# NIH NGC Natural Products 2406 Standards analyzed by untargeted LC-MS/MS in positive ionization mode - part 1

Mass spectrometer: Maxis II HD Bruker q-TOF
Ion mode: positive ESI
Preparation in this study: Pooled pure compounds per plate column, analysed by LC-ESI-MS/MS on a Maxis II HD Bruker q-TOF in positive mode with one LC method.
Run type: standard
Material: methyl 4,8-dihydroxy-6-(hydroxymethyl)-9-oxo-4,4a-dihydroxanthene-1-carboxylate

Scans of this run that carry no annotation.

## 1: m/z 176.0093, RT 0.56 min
76.9976 31
79.0191 32
86.0032 465
86.9914 42
95.0089 999
95.9981 129
98.1279 31
99.0061 83
100.9813 33
103.9885 50
104.0127 255
107.0002 68
108.0044 34
116.0055 404
116.9920 32
125.0094 27
134.9773 25
137.0004 15
146.0072 56
147.0020 30

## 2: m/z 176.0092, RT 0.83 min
76.9986 315
85.9901 53
86.0037 97
86.9939 301
95.0100 999
95.9956 62
96.0081 93
97.9969 39
104.0138 178
105.0145 47
107.0000 103
109.9883 48
116.0068 428
118.9426 39
118.9925 38
125.0086 59
146.0069 177

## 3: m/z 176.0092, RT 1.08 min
76.9991 51
85.9864 83
86.0021 349
86.9914 116
94.9634 57
95.0086 999
95.9857 51
96.0029 227
104.0140 350
111.0007 43
116.0071 186
118.0022 72
129.0755 78
130.0194 43
138.9701 33
146.0090 84

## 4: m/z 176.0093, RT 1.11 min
76.9980 163
77.9926 82
85.9837 87
86.0023 622
87.0011 70
95.0094 999
95.9988 113
97.0053 31
99.9872 32
100.9785 60
104.0132 107
106.9979 158
116.0047 390
118.0001 57
118.9465 58
125.0123 103
137.0034 52
146.0048 123

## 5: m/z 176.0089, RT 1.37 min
76.9985 80
78.9940 75
82.0101 63
86.0041 208
86.9932 146
93.1280 45
94.9890 42
95.0092 999
95.9942 52
99.0018 19
102.9533 29
104.0129 404
116.0044 70
117.9936 112
120.0008 54
127.9257 19
146.0091 84

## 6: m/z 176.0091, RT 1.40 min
76.9954 125
77.9867 99
79.0198 54
85.9302 115
86.0036 330
86.9926 189
89.9965 105
95.0089 999
95.0457 61
95.9972 297
102.9394 72
104.0144 274
106.9973 29
108.0073 74
110.0833 73
116.0042 256
116.9964 201
125.0075 133
137.0025 166
146.0043 225

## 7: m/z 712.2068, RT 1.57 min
85.0269 17
151.0343 13
178.0137 14
178.9350 11
179.0032 20
179.0333 999
180.0354 125
192.9694 11
193.0487 366
194.0517 41
341.0862 291
342.0948 11
355.1066 32
358.1133 27
382.0715 11
557.0666 14

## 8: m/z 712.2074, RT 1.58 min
127.0407 11
179.0332 999
180.0361 87
181.0419 12
193.0493 328
194.0518 22
195.0242 11
209.0469 12
341.0884 268
342.0935 13
355.1004 36
358.1107 14
359.1278 11

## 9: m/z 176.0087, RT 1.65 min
85.8813 71
86.0029 999
86.0340 94
86.9916 135
87.9954 143
95.0095 632
97.9950 148
104.0159 639
107.0023 102
116.0048 616
125.0080 130
138.9637 144
146.0072 98

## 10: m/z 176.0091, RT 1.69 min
76.9896 67
77.9893 99
86.0033 463
87.0024 44
95.0094 999
95.1247 93
104.0136 202
107.0005 109
109.9886 76
116.0053 505
116.0878 54
119.9189 65
120.9589 39
125.0101 112
146.0070 295

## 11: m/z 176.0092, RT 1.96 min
76.9985 60
77.9906 112
79.0152 24
86.0029 328
86.9947 198
93.0488 50
95.0089 999
95.9975 30
102.0752 55
104.0127 182
109.9872 67
116.0055 178
116.1497 15
125.0105 27
136.9451 22
146.0068 36

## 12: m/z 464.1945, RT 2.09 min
84.9577 21
103.0602 23
105.0323 30
119.0429 39
123.0209 23
123.0439 116
124.0479 13
126.0542 11
131.0485 26
132.0527 18
135.0819 33
136.0614 999
137.0308 12
137.0671 61
138.0110 13
146.1135 24
149.0646 24
160.9577 15
174.8915 14
201.0516 18
205.0312 21
216.0222 22
223.0687 14
266.1256 15
303.0514 26
326.0051 15
429.1116 11
464.1935 823

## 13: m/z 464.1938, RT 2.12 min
91.0367 42
105.8545 39
119.0332 32
123.0424 286
131.0502 43
136.0623 999
137.0462 67
137.0624 89
156.0872 38
165.0632 23
175.0423 28
199.1494 65
205.1890 52
215.0707 24
223.0933 50
229.0558 26
231.0216 50
235.0799 36
248.9012 35
292.9236 31
302.9861 21
303.0483 426
349.1690 33
387.1165 31
464.1934 937

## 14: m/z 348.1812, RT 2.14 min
93.0666 245
95.0717 134
99.0450 160
105.0688 160
109.0664 132
109.1369 98
118.0632 199
119.0863 105
122.0514 116
123.0470 220
133.0767 101
134.0703 110
134.9111 439
136.0756 134
146.0515 154
148.0739 109
149.0451 744
150.0493 112
164.0673 999
165.0700 114
178.0745 83
239.0232 165
273.0070 86
312.1691 83
328.1417 93
330.0963 98
330.1736 323
332.0577 140

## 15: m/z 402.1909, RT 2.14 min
91.0555 22
103.0543 22
131.0504 40
135.0399 37
136.0588 38
147.0336 35
162.9986 22
163.0399 21
164.0350 21
165.0642 63
173.0568 21
179.0495 22
181.0507 42
197.0443 67
207.0336 24
208.0362 62
209.0422 29
223.0603 576
224.0601 79
225.0425 33
225.0826 36
251.1100 27
279.1026 56
299.1278 44
312.1044 63
327.1226 999
328.0743 27
328.1279 230

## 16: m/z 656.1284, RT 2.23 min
242.0547 79
257.0831 47
259.0166 47
259.0598 999
260.0629 193
287.0516 104
288.0590 56
301.0725 37
319.0815 577
320.0868 73
327.0177 97
333.0271 47
341.0615 94
344.9873 34
345.0280 361
346.0253 55
351.0436 43
357.0221 127
363.0363 76
375.0399 141
393.0470 131
411.0571 44
497.0944 43
497.5847 30
498.0913 29
625.0780 140
626.0616 40
639.0809 83

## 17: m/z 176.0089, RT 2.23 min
77.9849 66
79.0199 86
85.9509 103
86.0028 498
95.0089 999
104.0124 635
112.1008 87
116.0101 95
119.9107 86
125.0103 199
136.9998 123
146.0020 95

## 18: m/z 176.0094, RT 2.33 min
76.9984 53
77.9577 35
80.0260 42
86.0040 538
86.9892 86
94.9855 56
95.0088 999
95.9805 28
96.0056 128
99.0065 30
104.0142 434
104.9313 22
108.0125 36
116.0066 378
117.0060 43
120.9422 32
120.9580 30
125.0092 109
146.0059 23
152.9863 30

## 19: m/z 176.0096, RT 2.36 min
76.9982 99
77.9902 42
79.0197 55
80.0191 32
84.0715 26
86.0014 300
86.9996 102
91.9771 35
95.0092 999
95.9996 304
97.0059 54
97.9943 68
100.9393 35
104.0139 400
104.1370 17
106.9807 42
107.0017 71
109.9848 32
116.0050 443
118.9476 30
120.9628 33
125.0125 38
136.9985 74
146.0111 33
146.0944 24
152.9825 31

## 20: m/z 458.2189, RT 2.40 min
103.0539 35
131.0489 316
151.0352 22
163.0374 33
176.0716 24
179.0586 31
193.0531 55
205.0097 21
205.0488 68
208.0367 98
208.0601 72
221.0919 24
223.0269 26
223.0591 572
224.0667 91
279.0581 26
281.1175 52
283.1032 74
309.1125 71
310.1164 21
311.0894 41
312.1014 45
327.1207 128
339.0794 20
369.1346 999
370.0054 21
370.1399 457
370.1939 29

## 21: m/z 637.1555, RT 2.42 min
213.0488 31
231.0664 50
241.0506 37
242.0546 66
245.0467 43
246.0508 27
257.0786 129
259.0602 999
260.0650 100
269.0460 96
282.0530 38
287.0572 130
301.0717 28
319.0797 200
320.0851 45
331.0755 36
471.0983 53
481.0895 45
499.0975 69
500.1074 48
509.0953 32
527.1089 52
569.1202 50
587.1131 152
588.1181 67
605.1285 77
606.1320 40
637.1512 45

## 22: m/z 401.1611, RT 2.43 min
75.0446 35
107.0493 54
131.0487 39
151.0366 39
162.0352 37
163.0409 88
165.0540 45
165.1594 40
166.0189 33
177.0498 44
179.0364 32
181.0571 50
183.1166 34
184.0204 47
191.0304 38
193.0471 174
195.0276 119
197.0492 31
213.0406 41
223.0584 304
224.0660 69
265.0504 47
268.1098 58
297.0719 312
298.0793 55
311.0970 40
383.1521 38
401.1615 999

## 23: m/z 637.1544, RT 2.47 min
231.0625 14
241.0481 30
242.0582 37
243.0663 35
257.0485 17
259.0603 999
260.0656 103
269.0443 63
282.0550 37
287.0533 113
288.0539 27
319.0820 344
320.0854 36
453.0829 14
471.1240 33
481.0891 25
499.1089 44
500.1059 24
509.0945 29
527.0961 74
537.0965 19
559.1314 50
569.1171 15
587.1168 140
588.1206 36
605.1312 136
606.1348 28
637.1542 62

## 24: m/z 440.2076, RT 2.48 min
103.0527 96
131.0482 170
187.0417 54
187.0765 50
190.0235 32
191.0186 35
193.0448 58
205.0492 132
215.0351 49
222.0491 79
230.0555 137
230.0866 39
231.0677 32
237.0762 87
244.9406 22
245.0810 775
246.0836 82
248.0645 87
262.0921 37
277.1075 999
278.1098 121
294.0877 22
309.1118 60
326.1855 21
339.1624 31
341.1401 463
342.1436 67
349.1485 39

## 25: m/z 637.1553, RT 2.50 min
137.0218 34
159.1145 28
179.0741 26
227.0681 28
241.0471 72
254.0641 48
259.0615 999
260.0675 135
261.0595 54
269.0372 62
280.1151 27
287.0570 67
319.0799 201
331.0829 59
405.1071 32
454.1021 39
471.0959 52
472.1045 47
474.0796 36
527.1013 81
528.0872 55
528.9913 53
539.9971 26
555.0959 95
570.1085 26
587.1196 178
605.1369 85
606.1253 72

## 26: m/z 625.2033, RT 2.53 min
85.0282 11
131.0488 12
168.0034 30
300.0634 450
301.0666 559
302.0717 84
315.0865 817
316.0907 999
317.0935 288
318.0910 20
478.1436 16

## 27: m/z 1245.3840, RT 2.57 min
121.1010 14
135.0865 10
285.0688 11
300.0201 13
300.0620 104
301.0641 23
301.2599 11
315.0245 17
315.0874 999
316.0897 84
317.0890 11
341.1198 11
403.1795 17
477.1396 45
623.2004 152
624.2079 33

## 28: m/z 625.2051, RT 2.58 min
81.0672 16
133.1017 16
149.0495 20
166.0607 41
170.0099 13
198.0618 19
205.1944 30
223.2207 14
239.0619 16
241.0782 18
283.0935 13
300.0616 374
301.0677 423
302.0771 84
303.0681 31
313.8294 18
314.7940 20
314.9958 18
315.0870 712
315.7651 14
316.0900 999
317.0930 228
318.0952 25
467.1722 18
477.1399 12
478.1482 14
479.1400 13
515.0952 13

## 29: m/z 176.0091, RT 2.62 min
72.9401 36
76.9998 107
77.9877 270
78.9309 45
79.0198 56
86.0032 680
86.9946 89
89.0220 43
94.9869 128
95.0093 999
96.0006 162
97.9646 23
97.9957 32
99.0029 35
103.1028 45
104.0136 465
105.0148 35
116.0051 275
116.9967 37
117.9723 22
118.9491 20
125.0155 40
136.9986 44
146.0094 151
147.0051 40

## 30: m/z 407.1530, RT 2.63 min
79.0016 33
79.0210 119
103.0550 174
105.0688 27
123.0439 981
124.0504 57
124.9194 16
128.1494 46
131.0206 24
131.0496 350
132.0321 24
132.0487 56
146.0713 38
149.0602 999
150.0634 128
212.0093 36
223.0468 36
238.0561 20
251.1072 31
289.0550 22
315.0866 31
354.2820 33
389.1151 33
393.0428 25
407.1514 23

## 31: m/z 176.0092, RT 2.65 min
72.9897 31
76.9928 72
77.9868 40
79.0229 46
81.9936 35
85.9901 170
86.0038 592
86.9977 113
89.9880 62
93.0754 24
94.9774 66
95.0088 999
95.9944 67
99.0045 25
104.0139 174
106.9234 24
107.0026 63
116.0040 87
117.9987 34
118.9404 30
120.9542 28
125.0105 139
130.0181 40
146.0085 30
147.0064 39
152.9892 16

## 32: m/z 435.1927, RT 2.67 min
79.0219 101
151.0745 76
228.1029 98
243.2900 88
299.0920 149
305.0543 87
320.1108 266
329.1752 100
331.0608 72
333.0617 78
333.1195 177
347.0856 92
347.1201 165
357.8230 90
361.0516 80
361.1164 89
363.1358 900
364.1335 101
371.1361 98
372.0949 102
375.1393 73
377.1418 137
387.1327 170
402.1572 85
406.1335 72
417.1797 107
418.1588 75
435.1893 999

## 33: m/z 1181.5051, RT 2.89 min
302.0906 14
305.1012 198
306.1039 28
387.1815 14
409.1645 999
410.1676 199
411.1687 27
599.7507 13
600.2472 13

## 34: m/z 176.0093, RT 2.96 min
76.9973 131
77.9844 81
78.0142 46
86.0036 610
86.9937 95
87.9317 23
89.9966 64
95.0092 999
95.9986 54
102.9551 46
104.0145 473
105.0132 69
106.0899 25
106.9927 23
107.9867 23
108.0116 40
116.0070 202
120.9637 28
120.9895 40
125.0113 204
137.0045 42
137.9330 42
146.0078 73

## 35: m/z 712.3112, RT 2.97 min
135.0446 13
163.0385 42
164.0421 14
193.0501 999
194.0542 105
210.0796 15
211.0667 24
223.0575 26
233.0853 57
250.1095 121
251.1097 14
255.0997 15
261.0836 12
297.1150 327
298.1206 28
354.1731 38
355.1728 10
397.0963 11
415.1053 11
608.2665 27
623.2328 16
712.3184 188

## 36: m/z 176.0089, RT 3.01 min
72.9483 41
74.9702 65
77.0023 87
84.9561 44
86.0060 326
86.9932 266
95.0088 999
104.0152 332
107.0003 121
109.9866 59
111.0683 91
116.0076 319
117.9996 54
146.0082 51

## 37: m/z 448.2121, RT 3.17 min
106.0648 30
119.0852 33
134.0605 198
159.1146 52
162.0554 87
168.1004 39
204.0673 32
216.0425 35
216.0662 113
230.0458 675
230.0780 70
231.0445 32
248.0559 999
249.0550 60
254.0844 35
255.0863 33
256.0657 97
282.1104 29
292.0961 70
308.0936 58
309.0989 60
310.1082 95
388.1911 570
389.2003 65
406.2100 40
412.1983 41
430.2098 80
448.2134 665

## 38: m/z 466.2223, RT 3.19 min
113.9003 58
132.0887 64
134.0590 95
202.0482 52
202.1711 47
203.0541 51
204.0654 136
216.0677 163
230.0441 258
245.0696 51
248.0554 592
249.0614 89
256.0610 999
257.0654 148
295.1180 44
296.0951 72
300.0892 60
310.1144 182
352.1206 102
388.1923 104
389.1862 43
398.1784 176
406.1628 43
406.2052 735
407.2046 86
416.1906 68
432.2224 48
466.2219 600

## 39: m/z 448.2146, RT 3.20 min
118.0778 80
133.1117 161
134.0619 259
135.0641 270
145.1017 121
162.0589 308
201.1640 77
204.0623 76
214.9265 78
216.0664 550
227.0308 79
230.0465 999
231.0485 122
248.0526 819
249.0548 149
256.0560 106
282.0797 92
282.1167 140
309.1009 99
310.1108 135
318.1133 128
321.0985 81
364.1590 123
388.1452 76
388.1989 364
389.1890 92
430.2017 127
448.2158 671

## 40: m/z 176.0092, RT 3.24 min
72.9915 51
76.9983 198
86.0031 545
86.0844 35
86.9924 129
87.9970 37
89.9254 29
89.9994 31
95.0097 999
96.0051 113
97.9948 23
104.0142 507
106.9999 207
107.9904 40
116.0059 376
117.0108 37
118.0032 41
125.0106 41
137.9258 25
146.0058 64
156.9843 25
157.9350 18

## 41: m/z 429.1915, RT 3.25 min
105.0399 46
105.0652 41
121.0668 48
131.0497 213
135.0429 34
163.0387 74
193.0513 297
203.0337 58
205.0543 53
205.0891 46
209.0438 33
217.0430 36
221.0484 157
223.1010 117
230.0534 34
231.0322 48
233.0836 279
234.0877 48
235.0627 52
237.0759 42
251.0869 83
261.0799 190
265.1028 34
329.1357 33
337.1386 107
357.1326 41
379.1458 34
429.1949 999

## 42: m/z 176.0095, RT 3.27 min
71.9840 13
76.9967 166
77.9869 101
78.0041 30
79.0181 29
84.9085 51
86.0028 500
86.9942 62
91.9779 37
94.1321 29
95.0085 999
96.0085 18
97.9977 61
104.0143 270
105.0187 49
107.0016 38
108.9960 39
116.0043 238
116.1580 42
116.9206 17
117.0009 45
118.9894 25
122.9566 14
125.0109 46
137.0020 70
146.0059 67

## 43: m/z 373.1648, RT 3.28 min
94.0387 74
103.0536 279
105.0463 87
121.0640 526
131.0484 698
134.0411 51
136.0533 101
149.0556 45
151.0816 68
163.0228 48
167.0097 66
189.9940 58
191.0305 81
193.0499 123
194.0567 64
205.0495 304
206.0572 106
207.0274 131
208.0858 62
222.0527 157
225.0489 53
237.0491 62
237.0779 616
307.1682 138
308.6689 47
308.8923 48
309.1105 467
373.1669 999

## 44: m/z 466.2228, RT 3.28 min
134.0598 79
151.1146 36
186.0320 35
203.0584 61
210.0860 30
216.0654 70
230.0440 202
231.0491 46
240.0634 73
243.0510 63
248.0515 255
256.0600 357
257.0413 50
258.0759 71
282.0737 55
292.1012 33
296.0821 41
298.0720 999
299.0733 131
310.1036 116
332.0581 31
365.1696 30
388.1867 45
388.2554 35
406.2036 364
407.2094 64
442.9407 36
466.2214 485

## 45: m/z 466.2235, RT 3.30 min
131.0490 20
134.0595 20
162.0532 53
204.0661 63
205.0734 21
216.0661 71
230.0434 128
231.0851 22
248.0563 322
249.0532 27
254.0892 21
256.0624 252
257.0688 38
258.0757 199
259.0797 32
270.0792 19
282.0776 48
292.0925 23
296.0988 28
298.0724 999
299.0771 98
310.1058 86
353.1321 31
389.1975 36
406.2032 285
407.2071 69
434.2046 37
466.2255 403

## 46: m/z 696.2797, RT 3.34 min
131.0507 26
193.0487 56
204.1001 36
205.0871 93
207.0285 56
207.0656 86
208.0611 401
209.0443 708
210.0470 82
216.0649 117
223.0578 70
230.0769 44
235.0961 75
248.0918 395
249.0982 45
263.0874 36
293.1188 27
297.1121 51
312.1252 133
313.1065 117
327.1269 156
335.1272 255
352.1545 527
353.1598 93
367.0991 65
412.1743 42
604.2104 30
696.2841 999

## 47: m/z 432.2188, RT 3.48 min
91.0551 60
106.0636 81
119.0873 55
131.0477 59
131.0887 48
134.0599 412
143.0888 53
145.1014 91
155.0885 67
158.1120 78
159.1178 68
162.0556 272
173.1327 288
204.0659 126
211.1467 58
216.0671 567
217.0713 60
230.0456 833
230.0812 68
232.0612 58
244.1044 75
248.0559 736
249.0587 107
253.1615 103
374.1707 47
414.2082 999
415.2091 204
432.2138 103

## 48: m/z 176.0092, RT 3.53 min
76.9988 216
77.9858 42
78.9854 29
86.0015 252
86.9932 73
87.8741 26
89.9995 100
92.0317 38
94.9157 39
95.0092 999
95.0700 17
96.0027 60
102.9518 40
104.0142 384
105.0101 53
107.0027 46
107.0588 27
108.0803 58
116.0063 206
116.1046 54
120.0096 58
125.0116 129
145.9489 28
146.0087 56

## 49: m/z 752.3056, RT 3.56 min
131.0494 55
193.0495 259
205.0880 216
206.0898 57
207.0629 109
208.0596 447
209.0569 37
216.0661 190
223.0600 570
224.0618 89
230.0761 39
234.0750 50
248.0916 626
249.0970 81
263.0867 66
264.0952 43
277.1078 44
312.1268 112
335.1297 431
336.1305 107
349.1444 160
352.1557 999
353.1555 140
409.1610 78
648.2451 50
720.2841 69
721.2834 90
752.3101 800

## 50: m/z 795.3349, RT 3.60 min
136.9744 24
147.0456 29
148.0419 32
234.0694 30
236.0585 26
279.1286 27
318.1681 45
319.0466 35
319.0928 157
323.1569 32
325.1051 60
334.1275 45
338.1360 26
349.1436 29
351.1535 35
379.1758 28
381.1252 36
391.1502 66
392.1674 35
397.1847 29
409.0761 30
409.1238 35
409.1619 999
410.1303 30
410.1701 118
469.2206 24
566.5975 28
752.2940 27

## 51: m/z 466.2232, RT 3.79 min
95.0868 13
107.0477 11
119.0889 10
134.0554 14
149.1378 25
162.0541 31
185.1371 11
204.0646 17
216.0652 55
229.0346 28
230.0447 85
248.0549 114
249.0541 12
256.0598 999
257.0641 139
282.1089 13
292.0978 19
294.1116 14
296.0877 14
310.1012 37
388.1889 21
398.1745 11
406.2038 175
407.2033 39
416.1876 33
434.2001 25
435.1984 20
466.2215 124
